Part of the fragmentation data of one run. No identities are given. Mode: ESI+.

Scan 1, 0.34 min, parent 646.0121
picco 313.278: 3
picco 379.955: 3
picco 379.974: 7
picco 473.961: 8
picco 505.030: 18
picco 644.008: 20
picco 646.014: 100

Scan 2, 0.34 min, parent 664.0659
picco 136.063: 1
picco 496.261: 3
picco 496.278: 1
picco 551.330: 9
picco 552.336: 7
picco 607.391: 2
picco 608.396: 19
picco 622.995: 5
picco 646.001: 19
picco 646.034: 4
picco 664.074: 100

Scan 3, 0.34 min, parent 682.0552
picco 293.081: 4
picco 374.991: 10
picco 377.010: 2
picco 390.992: 14
picco 496.013: 16
picco 502.059: 3
picco 503.058: 17
picco 511.024: 20
picco 512.044: 4
picco 515.038: 4
picco 516.053: 74
picco 517.038: 19
picco 527.992: 2
picco 534.041: 4
picco 535.037: 5
picco 622.084: 6
picco 650.068: 6
picco 651.059: 6
picco 651.080: 8
picco 665.485: 2
picco 668.079: 100
picco 682.058: 34

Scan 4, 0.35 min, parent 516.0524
picco 59.047: 5
picco 109.104: 3
picco 144.017: 6
picco 163.111: 20
picco 165.090: 60
picco 177.093: 13
picco 187.106: 2
picco 191.104: 17
picco 201.126: 7
picco 205.119: 13
picco 219.139: 23
picco 229.972: 5
picco 233.153: 14
picco 247.175: 7
picco 261.185: 2
picco 289.216: 16
picco 303.239: 24
picco 429.366: 100
picco 429.402: 3

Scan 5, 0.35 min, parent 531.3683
picco 81.066: 6
picco 85.102: 10
picco 123.007: 4
picco 127.039: 24
picco 151.151: 6
picco 195.094: 10
picco 239.164: 11
picco 253.178: 100
picco 265.183: 6
picco 279.195: 9
picco 405.329: 81
picco 417.337: 57

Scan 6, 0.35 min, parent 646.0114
picco 379.954: 2
picco 488.971: 5
picco 492.034: 6
picco 505.014: 10
picco 644.017: 43
picco 646.016: 100

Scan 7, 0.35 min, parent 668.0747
picco 156.043: 5
picco 293.079: 3
picco 374.995: 15
picco 377.005: 2
picco 382.025: 2
picco 390.992: 21
picco 495.027: 2
picco 496.013: 17
picco 502.051: 5
picco 503.056: 21
picco 511.025: 21
picco 512.033: 4
picco 516.055: 82
picco 517.035: 2
picco 528.003: 2
picco 535.057: 2
picco 556.007: 2
picco 622.077: 4
picco 646.021: 2
picco 650.069: 3
picco 651.070: 17
picco 668.076: 100

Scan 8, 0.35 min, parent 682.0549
picco 374.980: 4
picco 374.997: 11
picco 390.992: 24
picco 496.014: 17
picco 496.059: 3
picco 502.055: 9
picco 503.052: 17
picco 511.028: 26
picco 512.032: 10
picco 514.017: 6
picco 516.056: 78
picco 527.988: 6
picco 529.036: 6
picco 535.043: 4
picco 622.059: 5
picco 622.113: 6
picco 650.081: 3
picco 651.075: 29
picco 664.444: 3
picco 665.461: 3
picco 668.074: 100
picco 682.058: 8

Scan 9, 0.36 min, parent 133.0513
picco 45.032: 7
picco 73.041: 5
picco 77.032: 21
picco 78.040: 18
picco 104.041: 100
picco 105.025: 26

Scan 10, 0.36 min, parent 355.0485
picco 57.069: 5
picco 77.033: 3
picco 104.050: 26
picco 111.045: 6
picco 116.052: 8
picco 119.047: 16
picco 121.064: 20
picco 123.042: 100
picco 138.030: 13
picco 139.042: 32
picco 147.040: 17
picco 149.062: 17
picco 165.053: 23
picco 177.130: 33
picco 191.110: 30
picco 218.988: 16
picco 219.001: 21

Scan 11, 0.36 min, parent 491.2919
picco 137.090: 3
picco 149.094: 12
picco 159.113: 4
picco 163.109: 2
picco 165.089: 24
picco 175.110: 5
picco 177.091: 3
picco 191.101: 2
picco 205.119: 10
picco 205.160: 5
picco 219.140: 3
picco 233.165: 4
picco 261.178: 6
picco 267.046: 3
picco 323.102: 27
picco 379.170: 100
picco 401.343: 15
picco 411.351: 4
picco 429.379: 74
picco 435.226: 57

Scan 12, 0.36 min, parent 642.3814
picco 144.075: 7
picco 149.095: 7
picco 205.158: 6
picco 266.125: 30
picco 323.099: 22
picco 323.116: 14
picco 379.160: 27
picco 379.180: 16
picco 427.353: 44
picco 429.369: 100
picco 435.228: 40
picco 544.412: 87
picco 607.046: 25

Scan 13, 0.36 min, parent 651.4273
picco 208.024: 15
picco 222.047: 13
picco 239.070: 4
picco 377.009: 8
picco 429.364: 9
picco 544.408: 37
picco 635.086: 4
picco 651.426: 100

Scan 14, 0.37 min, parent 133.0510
picco 53.033: 2
picco 73.041: 6
picco 77.032: 21
picco 78.040: 12
picco 104.041: 100
picco 105.024: 27
picco 105.048: 5

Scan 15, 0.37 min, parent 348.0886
picco 98.986: 6
picco 130.064: 31
picco 131.072: 11
picco 132.043: 5
picco 264.130: 26
picco 264.144: 6
picco 268.130: 100

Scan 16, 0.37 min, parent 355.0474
picco 123.044: 100
picco 134.036: 17
picco 137.060: 13
picco 138.026: 25
picco 139.039: 57
picco 147.041: 26
picco 163.038: 5
picco 165.058: 28
picco 203.001: 74
picco 218.990: 24
picco 219.001: 16
picco 245.008: 6

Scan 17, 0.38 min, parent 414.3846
picco 133.064: 24
picco 149.096: 100
picco 189.125: 13
picco 213.027: 7
picco 235.108: 5
picco 263.102: 7
picco 281.113: 32
picco 299.147: 7
picco 314.100: 14
picco 314.121: 4
picco 361.078: 52
picco 362.072: 12
picco 378.062: 6
picco 379.094: 8
picco 380.086: 6
picco 396.074: 2

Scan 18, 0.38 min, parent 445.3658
picco 71.082: 24
picco 93.065: 28
picco 109.099: 40
picco 125.136: 65
picco 139.076: 11
picco 149.096: 95
picco 165.090: 62
picco 189.121: 40
picco 203.099: 28
picco 219.144: 72
picco 341.018: 54
picco 427.282: 100

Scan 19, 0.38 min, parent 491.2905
picco 57.067: 6
picco 123.046: 6
picco 149.099: 14
picco 267.049: 11
picco 323.110: 47
picco 379.168: 100
picco 435.204: 4
picco 435.229: 25
picco 435.258: 11
picco 445.295: 6

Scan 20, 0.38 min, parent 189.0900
picco 106.896: 26
picco 106.899: 13
picco 128.051: 7
picco 131.041: 14
picco 133.098: 29
picco 145.053: 15
picco 146.061: 8
picco 146.066: 42
picco 174.054: 100

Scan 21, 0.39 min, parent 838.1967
picco 206.049: 22
picco 223.074: 100
picco 411.092: 17
picco 428.119: 30
picco 429.117: 2
picco 616.128: 2
picco 633.154: 3

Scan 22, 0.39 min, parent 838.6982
picco 206.045: 17
picco 207.055: 3
picco 223.074: 100
picco 224.076: 12
picco 411.086: 24
picco 412.093: 4
picco 428.116: 45
picco 429.122: 13
picco 565.515: 3
picco 616.138: 2
picco 633.160: 5
picco 634.156: 7

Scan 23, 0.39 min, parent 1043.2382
picco 206.048: 4
picco 223.074: 23
picco 411.091: 13
picco 428.117: 100
picco 429.122: 2
picco 616.131: 5
picco 633.159: 35
picco 838.201: 16
picco 839.195: 5
picco 1043.223: 3

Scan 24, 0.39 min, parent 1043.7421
picco 206.047: 5
picco 223.074: 30
picco 224.077: 2
picco 411.091: 8
picco 412.089: 5
picco 428.118: 100
picco 429.121: 26
picco 430.108: 4
picco 616.124: 8
picco 617.129: 3
picco 633.158: 45
picco 634.164: 17
picco 635.138: 3
picco 635.167: 2
picco 822.174: 2
picco 838.197: 23
picco 839.205: 11
picco 840.190: 6

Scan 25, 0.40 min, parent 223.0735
picco 96.047: 3
picco 109.063: 6
picco 141.061: 10
picco 149.021: 100
picco 191.006: 12
picco 196.062: 4
picco 207.034: 31

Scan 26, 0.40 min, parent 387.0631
picco 86.058: 9
picco 120.041: 10
picco 132.043: 64
picco 133.043: 19
picco 134.059: 8
picco 208.105: 13
picco 236.093: 62
picco 247.082: 100
picco 248.109: 4
picco 264.093: 21
picco 265.090: 17
picco 265.103: 11
picco 307.100: 20
picco 334.137: 13
picco 370.125: 13

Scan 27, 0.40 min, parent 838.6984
picco 206.047: 12
picco 223.074: 100
picco 224.075: 17
picco 411.087: 14
picco 412.093: 15
picco 412.112: 5
picco 428.116: 25
picco 428.141: 3
picco 429.108: 3
picco 429.126: 5
picco 633.169: 4

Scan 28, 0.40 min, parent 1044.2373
picco 206.045: 6
picco 223.073: 21
picco 224.083: 7
picco 225.074: 3
picco 411.072: 3
picco 411.094: 15
picco 412.100: 10
picco 426.801: 3
picco 428.114: 100
picco 429.107: 6
picco 429.124: 22
picco 430.116: 9
picco 430.134: 6
picco 633.144: 22
picco 633.175: 4
picco 634.172: 24
picco 635.129: 5
picco 635.157: 10
picco 838.170: 3
picco 839.188: 4
picco 839.212: 3
picco 840.218: 26

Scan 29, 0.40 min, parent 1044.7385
picco 206.040: 6
picco 206.052: 9
picco 223.073: 37
picco 225.065: 8
picco 411.100: 10
picco 413.094: 7
picco 428.118: 100
picco 429.121: 19
picco 430.104: 39
picco 616.128: 11
picco 617.173: 5
picco 618.131: 6
picco 633.126: 8
picco 633.162: 22
picco 634.159: 32
picco 635.121: 4
picco 635.166: 26
picco 838.176: 16
picco 838.226: 7
picco 839.188: 9
picco 839.214: 9
picco 840.172: 6

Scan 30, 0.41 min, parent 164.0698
picco 55.014: 6
picco 77.032: 6
picco 91.047: 26
picco 94.057: 32
picco 104.040: 14
picco 110.051: 2
picco 117.048: 4
picco 118.056: 36
picco 119.040: 11
picco 122.051: 100
picco 136.065: 6
picco 146.049: 17

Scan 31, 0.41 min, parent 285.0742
picco 122.057: 4
picco 134.060: 4
picco 135.068: 4
picco 163.061: 11
picco 164.070: 100
picco 244.028: 10
picco 270.054: 5
picco 285.076: 16

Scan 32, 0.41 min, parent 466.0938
picco 121.102: 7
picco 133.067: 10
picco 151.081: 4
picco 164.071: 41
picco 181.099: 10
picco 219.095: 11
picco 244.027: 100
picco 261.064: 10
picco 270.060: 2
picco 279.089: 17
picco 297.104: 27
picco 297.124: 5
picco 313.094: 8
picco 335.074: 5
picco 341.277: 30
picco 345.016: 8
picco 368.333: 3
picco 377.063: 3
picco 384.142: 73
picco 386.111: 3
picco 395.062: 9
picco 424.093: 25

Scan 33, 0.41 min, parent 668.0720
picco 156.046: 4
picco 307.109: 34
picco 363.171: 100
picco 374.996: 16
picco 390.987: 11
picco 390.999: 4
picco 419.246: 3
picco 496.007: 9
picco 503.047: 12
picco 511.016: 14
picco 511.036: 2
picco 516.055: 32
picco 516.076: 4
picco 622.080: 13
picco 650.627: 6
picco 651.066: 11
picco 668.077: 45

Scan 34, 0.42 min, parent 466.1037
picco 89.061: 4
picco 151.095: 11
picco 173.143: 6
picco 244.030: 5
picco 272.078: 4
picco 317.019: 10
picco 317.036: 4
picco 347.324: 6
picco 369.309: 11
picco 384.132: 100
picco 384.154: 13
picco 386.110: 9
picco 386.273: 4
picco 386.295: 40
picco 409.070: 5
picco 409.083: 7
picco 423.085: 27
picco 424.105: 53
picco 431.094: 5
picco 466.098: 63

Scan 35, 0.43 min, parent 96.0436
picco 41.036: 65
picco 51.016: 3
picco 67.037: 17
picco 68.043: 96
picco 78.027: 100

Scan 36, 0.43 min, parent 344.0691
picco 98.983: 6
picco 131.059: 100
picco 132.066: 62
picco 133.073: 4
picco 219.099: 3
picco 235.084: 4
picco 246.102: 7
picco 247.078: 3
picco 264.103: 12
picco 327.081: 2

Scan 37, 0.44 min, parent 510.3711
picco 69.066: 3
picco 134.057: 15
picco 135.115: 4
picco 145.102: 7
picco 149.132: 7
picco 151.087: 3
picco 187.142: 13
picco 295.229: 8
picco 295.248: 17
picco 307.245: 8
picco 377.320: 100
picco 430.315: 5
picco 476.195: 12
picco 492.375: 7
picco 510.378: 39

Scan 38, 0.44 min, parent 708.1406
picco 134.059: 17
picco 151.085: 48
picco 231.044: 78
picco 248.070: 100
picco 461.082: 3
picco 478.115: 2
picco 510.386: 2

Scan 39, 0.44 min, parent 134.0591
picco 43.015: 5
picco 53.035: 4
picco 61.023: 18
picco 67.036: 2
picco 77.032: 70
picco 79.048: 81
picco 80.043: 7
picco 89.034: 12
picco 91.046: 3
picco 104.041: 5
picco 105.025: 77
picco 105.045: 12
picco 106.056: 100
picco 107.040: 7
picco 116.039: 31
picco 117.047: 5

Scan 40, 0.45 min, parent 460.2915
picco 45.031: 2
picco 71.085: 2
picco 85.102: 4
picco 89.058: 40
picco 99.116: 5
picco 113.133: 2
picco 133.084: 37
picco 151.094: 3
picco 163.016: 2
picco 177.085: 4
picco 177.111: 15
picco 186.085: 2
picco 195.123: 62
picco 203.148: 2
picco 289.203: 4
picco 363.313: 100
picco 390.048: 8
picco 403.202: 4
picco 404.213: 11
picco 408.988: 9
picco 416.199: 5
picco 426.022: 77

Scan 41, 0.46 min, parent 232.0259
picco 89.036: 12
picco 110.058: 51
picco 111.041: 4
picco 116.049: 100
picco 134.061: 8
picco 144.041: 72
picco 152.065: 8
picco 162.054: 53

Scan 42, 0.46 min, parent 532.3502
picco 89.060: 11
picco 115.021: 12
picco 133.084: 52
picco 143.015: 51
picco 161.025: 21
picco 161.128: 10
picco 177.112: 15
picco 189.167: 9
picco 203.141: 18
picco 219.178: 9
picco 239.148: 44
picco 329.197: 9
picco 329.213: 18
picco 381.319: 12
picco 381.363: 31
picco 391.330: 9
picco 407.347: 13
picco 408.349: 16
picco 435.355: 52
picco 435.374: 100
picco 487.233: 10
picco 505.295: 28

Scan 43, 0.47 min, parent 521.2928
picco 71.085: 3
picco 81.069: 7
picco 93.067: 4
picco 109.104: 15
picco 119.083: 4
picco 175.148: 14
picco 191.177: 15
picco 193.157: 20
picco 205.157: 16
picco 231.171: 22
picco 381.308: 29
picco 399.313: 7
picco 405.312: 22
picco 485.284: 8
picco 497.384: 16
picco 521.296: 100

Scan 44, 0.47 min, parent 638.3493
picco 146.059: 22
picco 177.170: 4
picco 189.166: 13
picco 191.184: 8
picco 217.162: 4
picco 375.303: 6
picco 389.321: 24
picco 407.322: 83
picco 475.296: 7
picco 487.279: 7
picco 505.292: 55
picco 522.369: 52
picco 522.387: 7
picco 620.331: 61
picco 620.366: 23
picco 638.355: 100

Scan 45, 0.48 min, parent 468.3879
picco 45.029: 3
picco 69.064: 7
picco 71.080: 69
picco 73.059: 3
picco 85.093: 26
picco 89.052: 100
picco 133.078: 78
picco 147.103: 19
picco 177.101: 27
picco 400.322: 8
picco 451.331: 89
picco 468.391: 78

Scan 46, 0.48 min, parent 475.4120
picco 57.071: 1
picco 83.083: 3
picco 85.101: 3
picco 109.101: 4
picco 123.039: 2
picco 123.046: 6
picco 221.161: 5
picco 251.053: 13
picco 307.113: 6
picco 363.174: 66
picco 377.309: 5
picco 377.328: 2
picco 457.413: 4
picco 475.419: 100

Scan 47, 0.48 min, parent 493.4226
picco 57.070: 4
picco 83.085: 4
picco 97.100: 4
picco 111.115: 3
picco 123.043: 11
picco 331.267: 11
picco 363.181: 11
picco 363.193: 6
picco 364.179: 26
picco 413.324: 8
picco 457.402: 10
picco 475.421: 100

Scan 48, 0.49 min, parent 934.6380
picco 471.241: 2
picco 527.302: 7
picco 581.242: 2
picco 637.301: 7
picco 639.430: 3
picco 675.355: 3
picco 693.367: 25
picco 731.424: 11
picco 749.431: 73
picco 787.484: 3
picco 805.496: 25
picco 843.539: 5
picco 861.559: 6
picco 899.609: 2
picco 917.625: 2
picco 934.647: 100

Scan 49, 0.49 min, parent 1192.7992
picco 259.169: 9
picco 471.245: 3
picco 527.303: 6
picco 637.317: 8
picco 639.430: 3
picco 675.348: 3
picco 693.363: 15
picco 693.393: 4
picco 731.416: 9
picco 749.425: 68
picco 787.480: 4
picco 805.499: 24
picco 843.556: 3
picco 861.530: 3
picco 861.571: 4
picco 934.648: 100
picco 1007.582: 8
picco 1063.660: 11
picco 1119.716: 14
picco 1119.777: 2
picco 1175.785: 8
picco 1192.813: 54

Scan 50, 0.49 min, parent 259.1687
picco 57.063: 3
picco 57.067: 9
picco 111.107: 4
picco 121.061: 10
picco 145.088: 9
picco 157.090: 11
picco 160.038: 5
picco 161.035: 5
picco 162.043: 54
picco 175.100: 4
picco 185.082: 11
picco 188.071: 88
picco 203.092: 100
picco 215.134: 11

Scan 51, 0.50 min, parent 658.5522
picco 230.247: 9
picco 239.151: 2
picco 263.232: 4
picco 269.222: 4
picco 283.259: 4
picco 285.142: 3
picco 287.245: 4
picco 307.264: 100
picco 335.255: 3
picco 337.275: 61
picco 339.289: 3
picco 361.278: 8
picco 497.393: 15
picco 501.387: 7
picco 543.474: 5
picco 599.488: 14
picco 599.509: 22
picco 617.521: 7
picco 623.502: 11
picco 641.436: 7
picco 641.508: 7
picco 658.557: 27

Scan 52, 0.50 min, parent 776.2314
picco 221.081: 2
picco 223.062: 10
picco 281.051: 24
picco 297.082: 10
picco 341.018: 9
picco 355.068: 48
picco 371.102: 100
picco 415.043: 3
picco 429.088: 43
picco 445.121: 54
picco 503.108: 22
picco 519.139: 8
picco 545.404: 2
picco 702.586: 10
picco 760.036: 3

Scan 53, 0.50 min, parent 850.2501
picco 221.081: 4
picco 223.064: 8
picco 241.078: 3
picco 281.051: 16
picco 297.089: 8
picco 320.201: 3
picco 341.020: 5
picco 355.068: 53
picco 371.100: 100
picco 429.089: 30
picco 445.121: 49
picco 503.108: 21
picco 519.136: 5
picco 577.124: 5
picco 577.530: 5
picco 745.965: 3
picco 815.218: 3
picco 832.025: 2
picco 834.022: 3
picco 834.065: 4
picco 850.256: 3

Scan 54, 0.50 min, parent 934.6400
picco 527.305: 6
picco 581.242: 2
picco 583.363: 3
picco 637.301: 6
picco 639.427: 3
picco 675.351: 3
picco 693.369: 26
picco 731.418: 10
picco 749.430: 76
picco 787.482: 4
picco 805.492: 22
picco 843.542: 3
picco 861.553: 6
picco 899.613: 2
picco 934.646: 100

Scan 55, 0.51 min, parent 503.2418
picco 81.034: 5
picco 105.070: 100
picco 111.041: 2
picco 119.049: 12
picco 119.086: 71
picco 133.065: 10
picco 205.086: 3
picco 249.120: 2
picco 354.980: 2
picco 431.384: 4
picco 433.250: 2
picco 489.305: 3

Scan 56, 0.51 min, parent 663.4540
picco 495.269: 17
picco 551.334: 53
picco 607.397: 100
picco 663.460: 70

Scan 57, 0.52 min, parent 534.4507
picco 119.085: 5
picco 120.088: 1
picco 219.175: 3
picco 237.166: 1
picco 238.164: 1
picco 256.264: 10
picco 342.015: 1
picco 428.390: 31
picco 446.381: 1
picco 519.302: 1
picco 534.456: 100

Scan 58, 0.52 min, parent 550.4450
picco 119.084: 11
picco 129.053: 1
picco 133.066: 1
picco 135.083: 1
picco 219.170: 1
picco 237.167: 3
picco 256.266: 7
picco 274.273: 1
picco 279.125: 1
picco 309.135: 1
picco 313.215: 5
picco 321.205: 1
picco 413.191: 1
picco 532.443: 2
picco 534.456: 26
picco 548.747: 1
picco 550.449: 100

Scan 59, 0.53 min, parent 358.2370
picco 81.068: 6
picco 88.074: 5
picco 93.068: 4
picco 95.084: 4
picco 105.069: 5
picco 107.084: 4
picco 119.085: 4
picco 121.099: 6
picco 123.115: 5
picco 139.086: 13
picco 157.098: 5
picco 161.131: 5
picco 171.116: 3
picco 173.132: 4
picco 175.147: 4
picco 187.148: 4
picco 198.220: 7
picco 256.265: 100
picco 271.205: 11
picco 307.275: 97
picco 325.286: 95
picco 358.238: 5

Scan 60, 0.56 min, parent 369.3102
picco 70.064: 2
picco 105.070: 4
picco 139.087: 12
picco 153.102: 2
picco 300.291: 7
picco 307.277: 100
picco 369.311: 25

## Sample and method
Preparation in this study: UPLC-QTOF-MS of vinegar, positive mode.
Study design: Metabolites in vinegar were profiled by UPLC-QTOF-MS.
Run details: method: positive mode UPLC-QTOF; run type: pooled QC
Dataset: Analysis of metabolites in vinegar using UPLC-Qtof-MS
Accession: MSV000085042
